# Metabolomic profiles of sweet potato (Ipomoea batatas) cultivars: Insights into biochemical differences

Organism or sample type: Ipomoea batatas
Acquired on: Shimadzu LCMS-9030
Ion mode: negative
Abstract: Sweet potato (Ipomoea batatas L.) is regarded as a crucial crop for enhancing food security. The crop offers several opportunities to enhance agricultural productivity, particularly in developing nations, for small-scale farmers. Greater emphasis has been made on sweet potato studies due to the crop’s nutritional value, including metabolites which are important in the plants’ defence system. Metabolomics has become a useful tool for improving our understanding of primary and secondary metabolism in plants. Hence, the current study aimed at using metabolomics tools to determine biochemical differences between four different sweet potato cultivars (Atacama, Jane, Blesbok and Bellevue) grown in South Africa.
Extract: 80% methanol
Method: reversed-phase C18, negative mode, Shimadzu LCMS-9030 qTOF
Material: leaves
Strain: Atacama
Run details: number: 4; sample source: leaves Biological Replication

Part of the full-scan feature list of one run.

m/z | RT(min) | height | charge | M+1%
410.177 | 8.00 | 1.3e3 | 1 | 42
449.707 | 8.01 | 1.3e3 | - | -
913.593 | 8.01 | 2.4e3 | - | -
468.183 | 8.01 | 2.1e3 | - | -
449.659 | 8.02 | 1.3e3 | 3 | 113
449.780 | 8.02 | 1.7e3 | - | -
590.196 | 8.02 | 1.7e3 | - | -
914.596 | 8.02 | 1.5e3 | - | -
450.018 | 8.02 | 1.2e3 | - | -
900.549 | 8.02 | 2.1e3 | 1 | 40
873.528 | 8.02 | 1.6e3 | - | -
281.159 | 8.02 | 1.5e3 | - | -
450.786 | 8.02 | 1.1e3 | - | -
463.284 | 8.02 | 1.0e3 | - | -
950.572 | 8.03 | 3.3e3 | - | -
951.569 | 8.03 | 3.2e3 | 1 | 49
132.923 | 8.03 | 2.8e3 | - | -
353.249 | 8.03 | 1.3e3 | - | -
281.183 | 8.03 | 4.1e3 | - | -
535.386 | 8.03 | 2.1e3 | 1 | 42
450.756 | 8.03 | 2.0e3 | - | -
449.641 | 8.03 | 1.2e3 | 2 | 74
449.726 | 8.03 | 1.2e3 | - | -
851.520 | 8.03 | 1.1e3 | - | -
899.544 | 8.03 | 3.2e3 | - | -
457.373 | 8.03 | 1.6e3 | - | -
465.342 | 8.03 | 1.2e3 | - | -
738.510 | 8.04 | 1.1e3 | - | -
481.314 | 8.04 | 1.1e3 | - | -
836.604 | 8.04 | 1.3e3 | - | -
311.202 | 8.05 | 3.2e3 | 1 | 25
410.315 | 8.05 | 1.7e3 | - | -
311.169 | 8.05 | 1.2e3 | - | -
293.178 | 8.06 | 1.1e3 | - | -
932.580 | 8.06 | 1.4e3 | - | -
449.412 | 8.07 | 1.3e3 | - | -
145.925 | 8.07 | 1.0e3 | - | -
846.634 | 8.07 | 1.6e3 | 1 | 62
130.944 | 8.08 | 3.0e3 | 1 | 17
193.051 | 8.08 | 2.1e3 | - | -
449.783 | 8.08 | 1.3e3 | - | -
481.223 | 8.09 | 1.9e3 | - | -
144.923 | 8.10 | 4.3e3 | - | -
117.928 | 8.10 | 1.8e3 | - | -
489.254 | 8.10 | 2.6e3 | - | -
144.923 | 8.10 | 4.3e3 | - | -
437.268 | 8.10 | 2.5e3 | - | -
479.225 | 8.11 | 3.7e3 | 1 | 45
490.256 | 8.12 | 1.4e3 | - | -
101.933 | 8.13 | 1.1e3 | - | -
515.244 | 8.13 | 1.7e3 | - | -
515.120 | 8.13 | 1.7e3 | - | -
613.245 | 8.14 | 1.5e3 | 1 | 59
681.232 | 8.14 | 1.2e3 | - | -
659.251 | 8.15 | 1.8e3 | 1 | 43
543.271 | 8.17 | 1.1e3 | - | -
710.341 | 8.17 | 3.0e3 | 1 | 40
476.287 | 8.18 | 3.9e3 | 1 | 24
404.290 | 8.21 | 1.3e3 | - | -
671.467 | 8.21 | 2.6e3 | - | -
672.471 | 8.24 | 1.1e3 | - | -
637.268 | 8.25 | 2.1e3 | 1 | 46
578.257 | 8.25 | 1.1e3 | - | -
832.508 | 8.35 | 2.2e3 | - | -
371.317 | 8.41 | 1.1e3 | - | -
707.468 | 8.44 | 2.0e3 | - | -
327.291 | 8.45 | 2.7e3 | 1 | 24
835.524 | 8.46 | 1.2e3 | 1 | 59
854.563 | 8.49 | 1.1e3 | - | -
740.570 | 8.50 | 3.8e3 | 1 | 57
777.550 | 8.51 | 3.7e3 | - | -
652.452 | 8.52 | 1.1e3 | - | -
778.546 | 8.53 | 3.6e3 | 1 | 40
651.450 | 8.53 | 2.4e3 | - | -
985.613 | 8.57 | 1.1e3 | - | -
470.198 | 8.59 | 2.4e3 | - | -
452.287 | 8.60 | 2.3e3 | - | -
708.468 | 8.60 | 1.9e3 | - | -
659.467 | 8.63 | 2.5e3 | - | -
837.485 | 8.68 | 4.0e3 | 1 | 53
412.193 | 8.69 | 1.6e3 | - | -
960.399 | 8.72 | 1.1e3 | - | -
660.471 | 8.73 | 1.2e3 | - | -
964.395 | 8.74 | 2.4e3 | 1 | 27
968.390 | 8.74 | 1.2e3 | - | -
962.397 | 8.76 | 2.1e3 | - | -
515.354 | 8.78 | 3.2e3 | - | -
478.303 | 8.79 | 3.1e3 | - | -
998.373 | 8.79 | 1.1e3 | - | -
516.358 | 8.81 | 1.1e3 | - | -
409.238 | 8.88 | 1.3e3 | - | -
623.381 | 8.90 | 1.2e3 | - | -
821.544 | 8.91 | 3.2e3 | - | -
605.278 | 8.93 | 2.6e3 | - | -
811.515 | 8.94 | 1.2e3 | 1 | 62
822.548 | 8.94 | 1.8e3 | - | -
606.282 | 8.94 | 1.4e3 | - | -
636.357 | 8.96 | 1.2e3 | - | -
531.243 | 9.03 | 1.1e3 | - | -
433.324 | 9.03 | 1.2e3 | - | -
